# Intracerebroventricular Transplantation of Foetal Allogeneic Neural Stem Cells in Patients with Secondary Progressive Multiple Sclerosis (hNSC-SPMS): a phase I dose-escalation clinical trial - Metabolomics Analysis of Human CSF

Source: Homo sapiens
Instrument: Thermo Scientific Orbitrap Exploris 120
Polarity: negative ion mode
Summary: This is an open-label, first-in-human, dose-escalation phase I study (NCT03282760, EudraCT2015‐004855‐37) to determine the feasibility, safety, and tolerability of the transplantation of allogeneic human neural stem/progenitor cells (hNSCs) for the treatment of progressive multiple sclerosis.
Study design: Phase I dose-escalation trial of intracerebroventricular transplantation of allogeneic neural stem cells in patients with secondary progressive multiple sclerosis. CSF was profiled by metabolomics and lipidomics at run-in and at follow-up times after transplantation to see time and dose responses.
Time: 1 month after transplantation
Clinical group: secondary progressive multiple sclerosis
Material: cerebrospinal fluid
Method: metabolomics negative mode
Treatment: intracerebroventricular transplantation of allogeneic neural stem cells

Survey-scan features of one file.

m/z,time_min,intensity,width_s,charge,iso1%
276.1176,2.08,9.1e4,2,-,-
155.8742,2.08,9.1e4,8,-,-
670.1758,2.08,8.8e4,4,-,-
447.0641,2.08,8.4e4,4,-,-
191.1077,2.08,7.5e4,2,-,-
238.8775,2.08,6.5e4,4,-,-
117.0557,2.08,6.3e4,7,-,-
255.0546,2.08,1.4e6,1,-,-
343.0525,2.08,4.3e5,1,-,-
180.9567,2.08,3.9e5,7,-,-
379.0507,2.08,2.4e5,2,-,-
381.1956,2.08,2.3e5,2,-,-
378.0532,2.08,1.9e5,2,-,-
341.0437,2.08,1.6e5,1,-,-
419.2835,2.08,1.6e5,3,-,-
103.0037,2.08,1.5e5,2,-,-
283.1915,2.08,1.5e5,2,-,-
257.0515,2.08,1.4e5,2,-,-
612.2611,2.08,1.4e5,2,-,-
669.1747,2.08,1.1e5,6,-,-
271.8877,2.08,1.1e5,7,-,-
951.2335,2.08,9.0e4,2,-,-
509.3620,2.08,8.9e4,6,-,-
359.2623,2.08,8.7e4,7,-,-
819.5530,2.08,7.3e4,9,-,-
404.3281,2.08,7.0e4,2,-,-
100.9336,2.08,6.9e4,3,-,-
540.3308,2.09,1.0e6,2,1,26
301.0057,2.09,7.4e5,1,-,-
213.1496,2.09,7.4e5,2,-,-
271.1915,2.09,5.1e5,1,-,-
362.0622,2.09,4.9e5,1,1,12
383.1748,2.09,4.1e5,8,1,15
293.1757,2.09,3.6e5,1,-,-
363.0601,2.09,3.0e5,1,-,-
530.3018,2.09,2.2e5,2,-,-
655.1591,2.09,2.1e5,8,-,-
462.1157,2.09,2.0e5,10,-,-
177.0921,2.09,1.8e5,3,-,-
302.0052,2.09,1.5e5,2,-,-
745.1375,2.09,1.3e5,2,-,-
393.1048,2.09,1.1e5,3,-,-
421.0300,2.09,1.1e5,4,-,-
730.1422,2.09,1.0e5,4,-,-
509.2612,2.09,1.0e5,2,-,-
187.0975,2.09,9.8e4,6,-,-
163.0401,2.09,9.4e4,6,-,-
431.2283,2.09,9.3e4,2,-,-
303.0025,2.09,8.5e4,1,-,-
453.2710,2.09,7.8e5,8,1,22
377.2904,2.09,6.2e5,6,1,25
803.1967,2.09,4.8e5,5,1,69
375.0788,2.09,4.4e5,1,-,-
468.2899,2.09,3.6e5,7,-,-
855.5950,2.09,1.9e5,9,-,-
832.6022,2.09,1.6e5,9,-,-
413.1664,2.09,1.3e5,4,-,-
405.2677,2.09,1.2e5,6,-,-
343.1709,2.09,1.2e5,9,-,-
68.9958,2.09,1.2e5,3,-,-
392.3172,2.09,1.0e5,2,-,-
594.1232,2.09,8.2e4,3,-,-
821.6089,2.09,8.0e4,7,-,-
611.4019,2.09,7.7e4,2,-,-
579.3575,2.09,6.5e4,2,-,-
534.4094,2.10,3.5e5,3,-,-
377.2992,2.10,3.5e5,5,-,-
843.5950,2.10,3.4e5,8,-,-
357.2283,2.10,2.5e5,1,-,-
403.3247,2.10,2.3e5,3,-,-
366.1635,2.10,2.3e5,6,-,-
669.1206,2.10,2.2e5,4,-,-
205.0870,2.10,2.2e5,1,-,-
743.1392,2.10,2.2e5,5,-,-
155.1078,2.10,1.3e5,4,-,-
361.2781,2.10,1.2e5,4,-,-
201.9574,2.10,1.1e5,4,-,-
716.1267,2.10,1.1e5,3,-,-
404.2919,2.10,9.2e4,4,-,-
895.1543,2.10,8.4e4,3,-,-
855.6585,2.10,7.6e4,2,-,-
593.3731,2.10,7.5e4,2,-,-
902.5214,2.10,7.0e4,8,-,-
519.3907,2.10,1.1e6,5,1,33
411.1696,2.10,7.6e5,6,-,-
671.1000,2.10,3.8e5,3,-,-
417.3405,2.10,3.6e5,4,1,32
371.1382,2.10,3.6e5,8,-,-
392.3094,2.10,3.3e5,4,-,-
443.1958,2.10,3.2e5,6,-,-
449.2945,2.10,2.8e5,3,1,30
256.2363,2.10,2.3e5,15,-,-
596.1020,2.10,1.7e5,3,-,-
193.0870,2.10,1.5e5,1,-,-
465.3074,2.10,1.4e5,4,-,-
426.1874,2.10,1.3e5,2,-,-
417.2677,2.10,1.2e5,5,-,-
430.1821,2.10,1.1e5,8,-,-
135.8948,2.10,9.1e4,5,-,-
674.0982,2.10,9.0e4,1,-,-
354.2032,2.10,8.1e4,4,-,-
952.2355,2.10,7.6e4,2,-,-
327.2179,2.10,6.2e4,1,-,-
335.1173,2.10,6.8e5,1,-,-
157.1234,2.10,6.0e5,1,-,-
311.1173,2.10,2.9e5,8,-,-
672.1005,2.10,2.9e5,2,-,-
582.3775,2.10,2.7e5,2,-,-
366.1680,2.10,2.3e5,7,-,-
112.9880,2.10,1.6e5,3,-,-
281.2486,2.10,1.4e5,9,-,-
597.0994,2.10,1.3e5,3,-,-
379.2163,2.11,1.2e6,2,-,-
127.0013,2.11,1.1e6,2,-,-
357.0141,2.11,1.1e6,1,-,-
842.5916,2.11,8.1e5,13,-,-
242.0382,2.12,1.2e6,1,-,-
301.0059,2.12,1.1e6,1,-,-
321.0626,2.12,1.1e6,2,-,-
150.0093,2.12,1.1e6,1,-,-
387.0970,2.12,9.7e5,1,-,-
545.2646,2.12,8.5e5,2,-,-
277.0333,2.12,8.5e5,2,-,-
283.2643,2.12,7.6e5,24,-,-
587.2200,2.12,7.4e5,2,-,-
93.0191,2.12,7.7e5,2,-,-
383.1565,2.12,4.7e5,2,-,-
351.0343,2.13,4.8e5,2,-,-
828.5761,2.13,4.2e5,11,-,-
287.0620,2.13,1.3e6,2,-,-
375.0786,2.13,1.1e6,1,-,-
371.0658,2.13,1.0e6,1,-,-
366.2185,2.13,9.3e5,4,-,-
830.5916,2.13,7.5e5,4,-,-
375.0418,2.13,6.7e5,4,-,-
316.0571,2.13,5.9e5,2,-,-
395.2440,2.14,1.0e6,1,-,-
359.0475,2.14,8.3e5,1,-,-
345.0316,2.14,3.6e5,1,-,-
263.0596,2.14,1.3e6,1,-,-
255.2330,2.14,1.1e6,30,-,-
371.1382,2.14,4.8e5,6,-,-
195.1390,2.14,3.8e5,1,-,-
366.1681,2.14,3.6e5,5,-,-
101.0244,2.14,2.9e5,2,-,-
411.1697,2.14,1.0e6,2,-,-
377.2903,2.14,7.3e5,2,-,-
804.1973,2.14,3.9e5,2,-,-
417.3221,2.14,3.7e5,7,-,-
805.1949,2.14,3.5e5,2,-,-
335.1174,2.14,3.2e5,1,-,-
433.0118,2.14,2.4e5,1,-,-
874.4907,2.14,1.6e5,2,-,-
225.7960,2.14,1.6e5,3,-,-
134.0472,2.14,1.2e5,1,-,-
430.1816,2.14,1.0e5,3,-,-
228.9906,2.14,1.0e5,1,-,-
377.0037,2.15,1.4e6,1,-,-
357.0137,2.15,1.3e6,1,1,28
503.0305,2.15,7.0e5,1,-,-
792.5314,2.15,4.4e5,7,1,49
505.0274,2.15,3.2e5,1,-,-
203.1077,2.15,3.0e5,2,-,-
465.0744,2.15,2.8e5,2,-,-
129.0557,2.15,2.0e5,1,-,-
405.2676,2.15,2.0e5,5,-,-
229.1808,2.15,1.5e5,1,-,-
143.1077,2.15,1.4e5,6,-,-
313.2021,2.15,2.2e5,2,-,-
391.2889,2.15,1.6e5,1,-,-
147.9465,2.15,1.5e5,7,-,-
169.1234,2.16,1.2e6,2,-,-
371.2438,2.16,1.1e6,1,-,-
421.0298,2.16,2.9e5,2,-,-
195.0150,2.16,4.4e5,1,-,-
463.1129,2.16,2.8e5,2,-,-
467.2322,2.16,2.8e5,1,-,-
411.0012,2.16,2.4e5,2,-,-
275.0363,2.17,1.2e6,1,-,-
461.1160,2.17,1.0e6,2,-,-
449.0976,2.17,9.7e5,1,-,-
168.0197,2.17,7.7e5,1,-,-
207.1390,2.17,7.1e5,1,-,-
580.3616,2.17,4.8e5,2,1,38
277.0334,2.17,4.7e5,1,-,-
169.0169,2.17,4.6e5,2,-,-
455.2143,2.17,3.2e5,2,-,-
593.1225,2.17,3.2e5,2,-,-
426.1874,2.17,2.7e5,7,-,-
65.0145,2.17,2.7e5,2,-,-
797.1259,2.17,2.0e5,2,1,80
793.5791,2.17,1.5e5,4,-,-
368.2652,2.17,1.3e5,2,-,-
426.3590,2.17,1.3e5,4,-,-
352.2018,2.17,4.3e5,7,-,-
598.0988,2.17,3.7e5,4,1,33
445.1995,2.17,3.6e5,1,-,-
495.2999,2.17,2.7e5,1,-,-
115.0401,2.17,2.5e5,2,-,-
745.1378,2.17,2.0e5,7,1,70
721.1282,2.17,1.7e5,3,-,-
253.0753,2.18,8.7e5,1,-,-
367.1609,2.18,3.6e5,4,-,-
453.2710,2.18,1.0e6,18,-,-
463.3282,2.18,7.8e5,1,-,-
419.1515,2.18,6.3e5,6,-,-
383.1747,2.18,5.3e5,7,-,-
429.1800,2.18,5.1e5,3,-,-
366.1636,2.18,4.1e5,3,-,-
450.0427,2.18,3.7e5,3,-,-
446.1703,2.18,3.2e5,2,-,-
239.1265,2.18,2.3e5,1,-,-
391.1254,2.18,2.2e5,3,-,-
180.9568,2.18,1.8e5,6,-,-
445.2807,2.18,1.4e5,2,-,-
147.9589,2.18,1.1e5,4,-,-
596.1019,2.19,1.4e6,5,-,-
375.0597,2.19,1.1e6,1,-,-
673.0970,2.19,7.8e5,6,1,45
136.8917,2.19,7.6e5,5,-,-
421.1482,2.19,3.0e5,4,-,-
452.0723,2.19,3.0e5,1,-,-
445.2391,2.19,2.7e5,2,-,-
136.8632,2.19,2.6e5,3,-,-
456.2033,2.19,2.4e5,1,-,-
393.0703,2.19,2.3e5,2,-,-
357.2466,2.19,2.2e5,4,-,-
381.1954,2.19,2.1e5,7,-,-
470.2610,2.19,2.1e5,2,-,-
225.0320,2.19,2.0e5,4,-,-
444.2452,2.19,1.9e5,2,-,-
686.1520,2.19,1.7e5,5,-,-
419.2833,2.19,1.4e5,4,-,-
403.2520,2.19,1.3e5,4,-,-
118.0159,2.19,1.1e5,3,-,-
225.1108,2.19,9.4e4,1,-,-
185.1183,2.19,9.0e4,2,-,-
357.0681,2.19,3.3e5,1,-,-
303.0202,2.19,3.2e5,1,-,-
282.9950,2.19,3.2e5,2,-,-
135.8948,2.19,3.1e5,8,-,-
343.0524,2.19,2.1e5,1,-,-
505.0515,2.19,1.9e5,2,-,-
377.0756,2.19,1.8e5,2,-,-
449.0433,2.19,1.4e6,2,-,-
581.0498,2.19,9.4e5,2,1,51
362.0433,2.19,6.5e5,1,-,-
335.0033,2.19,5.3e5,1,-,-
587.2205,2.19,5.2e5,1,-,-
255.1966,2.19,4.2e5,1,-,-
337.0003,2.19,2.1e5,1,-,-
393.1047,2.19,1.6e5,7,-,-
142.0203,2.19,1.4e5,3,-,-
523.0620,2.19,1.4e5,4,-,-
134.0472,2.19,1.3e5,4,-,-
365.0501,2.19,1.1e5,2,-,-
354.2033,2.19,1.0e5,3,-,-
384.1771,2.19,9.3e4,3,-,-
295.0862,2.19,9.3e4,3,-,-
247.8429,2.19,9.2e4,3,-,-
509.0644,2.20,9.5e5,1,1,29
597.0984,2.20,8.5e5,5,-,-
495.0488,2.20,7.8e5,1,1,35
409.1360,2.20,4.9e5,2,-,-
685.1518,2.20,3.4e5,4,-,-
317.0547,2.20,2.8e5,2,-,-
369.3008,2.20,1.6e5,2,-,-
675.0962,2.20,1.3e5,4,-,-
223.0824,2.20,1.1e5,4,-,-
951.2332,2.20,1.0e5,2,-,-
418.3256,2.20,9.1e4,4,-,-
236.0963,2.20,7.0e4,2,-,-
306.1967,2.20,7.5e5,9,-,-
335.1349,2.20,3.7e5,2,-,-
745.1183,2.20,3.6e5,3,1,60
521.1372,2.20,2.0e5,7,-,-
806.1954,2.20,8.4e4,4,-,-
149.9447,2.20,6.6e4,2,-,-
161.0459,2.21,1.1e6,1,-,-
520.3936,2.21,6.6e5,4,-,-
403.2885,2.21,6.1e5,6,-,-
315.0215,2.21,4.6e5,1,-,-
253.1809,2.21,2.9e5,2,-,-
451.0768,2.21,2.2e5,1,-,-
348.2032,2.21,1.6e5,6,-,-
343.2674,2.21,1.6e5,2,-,-
179.0563,2.21,1.5e5,2,-,-
819.5513,2.21,1.2e5,4,-,-
367.1677,2.21,1.1e5,2,-,-
127.8973,2.21,9.6e4,2,-,-
403.3248,2.21,3.4e5,5,-,-
390.0934,2.21,2.8e5,3,-,-
136.8631,2.21,2.3e5,2,-,-
241.2173,2.21,1.4e5,4,-,-
163.0401,2.21,1.2e5,4,-,-
153.8686,2.21,1.1e5,2,-,-
832.6016,2.21,1.1e5,3,-,-
327.2178,2.22,8.1e5,2,1,24
313.2384,2.22,4.4e5,1,-,-
253.2172,2.22,3.1e5,6,-,-
421.3091,2.22,1.8e5,4,-,-
794.5278,2.22,1.0e5,3,-,-
423.3057,2.22,8.6e4,2,-,-
653.3582,2.22,7.8e4,3,-,-
561.4376,2.22,7.7e4,2,-,-
66.0098,2.22,7.1e4,3,-,-
313.0965,2.22,1.2e6,1,-,-
431.3377,2.22,8.1e5,3,1,23
669.1749,2.22,7.7e5,4,-,-
311.0629,2.22,7.1e5,1,-,-
468.2898,2.22,6.3e5,26,-,-
377.2991,2.22,4.9e5,5,-,-
445.0846,2.22,3.2e5,4,-,-
656.1598,2.22,3.2e5,3,1,65
279.1965,2.22,2.6e5,1,-,-
329.2883,2.22,2.3e5,3,-,-
535.4131,2.22,2.2e5,4,-,-
307.2005,2.22,2.0e5,3,-,-
450.2967,2.22,1.6e5,6,-,-
579.3572,2.22,1.4e5,4,-,-
670.1212,2.22,9.7e4,1,-,-
793.1676,2.22,9.7e4,2,-,-
520.1042,2.22,7.3e4,2,-,-
431.0327,2.23,1.2e6,1,1,34
391.0194,2.23,8.7e5,1,1,29
241.1809,2.23,6.1e5,2,-,-
517.0461,2.23,5.6e5,1,1,31
301.0058,2.23,4.1e5,3,-,-
302.0223,2.23,3.5e5,2,-,-
377.0037,2.23,2.1e5,1,-,-
368.2189,2.23,1.9e5,4,-,-
304.9643,2.23,9.1e4,1,-,-
271.2278,2.23,9.1e4,1,-,-
523.0803,2.23,7.8e4,1,-,-
449.0433,2.23,1.4e6,2,1,33
463.0589,2.23,6.7e5,1,1,22
385.2598,2.23,2.7e5,2,-,-
391.0911,2.23,2.4e5,1,-,-
451.2915,2.23,2.3e5,7,-,-
527.0750,2.23,1.9e5,1,-,-
618.4805,2.23,1.6e5,2,-,-
467.2322,2.23,1.4e5,4,-,-
806.1049,2.23,1.2e5,3,-,-
342.1776,2.23,1.1e5,3,-,-
368.2654,2.23,1.1e5,2,-,-
455.2674,2.23,1.1e5,3,-,-
466.3098,2.23,6.7e4,2,-,-
225.0076,2.23,1.3e6,2,-,-
240.0228,2.23,9.6e5,1,-,-
311.2229,2.23,9.2e5,1,1,11
417.3406,2.23,8.3e5,5,1,25
449.2945,2.23,8.1e5,5,-,-
655.1592,2.23,6.4e5,4,-,-
405.2857,2.23,6.1e5,1,-,-
670.1755,2.23,4.1e5,4,1,67
473.3851,2.23,4.0e5,5,1,40
804.1060,2.23,3.4e5,4,-,-
256.2363,2.23,2.5e5,11,-,-
391.2703,2.23,2.3e5,2,-,-
284.9744,2.23,2.2e5,2,-,-
226.0072,2.23,2.2e5,2,-,-
611.4017,2.23,1.8e5,2,-,-
433.0120,2.23,1.8e5,4,-,-
509.2611,2.23,1.7e5,3,-,-
421.2992,2.23,1.7e5,2,-,-
129.0557,2.23,1.6e5,4,-,-
469.2923,2.23,1.3e5,4,-,-
121.0295,2.23,1.2e5,3,-,-
521.3975,2.23,1.2e5,3,-,-
521.3871,2.23,1.1e5,2,-,-
794.5474,2.23,1.1e5,4,-,-
407.2832,2.23,8.9e4,2,-,-
435.0820,2.24,1.2e6,1,-,-
259.1191,2.24,8.9e5,1,-,-
428.8736,2.24,7.4e5,1,-,-
407.2655,2.24,7.1e5,8,-,-
353.1997,2.24,6.4e5,7,-,-
319.1403,2.24,6.2e5,1,-,-
391.2887,2.24,2.2e5,5,-,-
417.2680,2.24,2.2e5,6,-,-
361.2781,2.24,2.0e5,3,-,-
617.4823,2.24,1.9e5,3,-,-
507.0310,2.24,1.9e5,2,-,-
510.3645,2.24,1.6e5,2,-,-
953.1225,2.24,1.5e5,3,1,71
404.2918,2.24,1.4e5,4,-,-
761.1499,2.24,1.4e5,2,-,-
363.1850,2.24,1.3e5,4,-,-
156.9123,2.24,1.3e5,7,-,-
469.1027,2.24,1.1e5,3,-,-
387.2935,2.24,1.1e5,2,-,-
372.2941,2.24,1.1e5,3,-,-
302.0273,2.24,1.1e5,1,-,-
207.1058,2.24,9.9e4,4,-,-
115.0401,2.24,9.2e4,2,-,-
389.0766,2.24,1.4e6,1,-,-
425.0533,2.24,1.4e6,1,-,-
226.9869,2.24,1.2e6,1,-,-
427.0502,2.24,6.3e5,1,-,-
183.1390,2.24,4.9e5,1,-,-
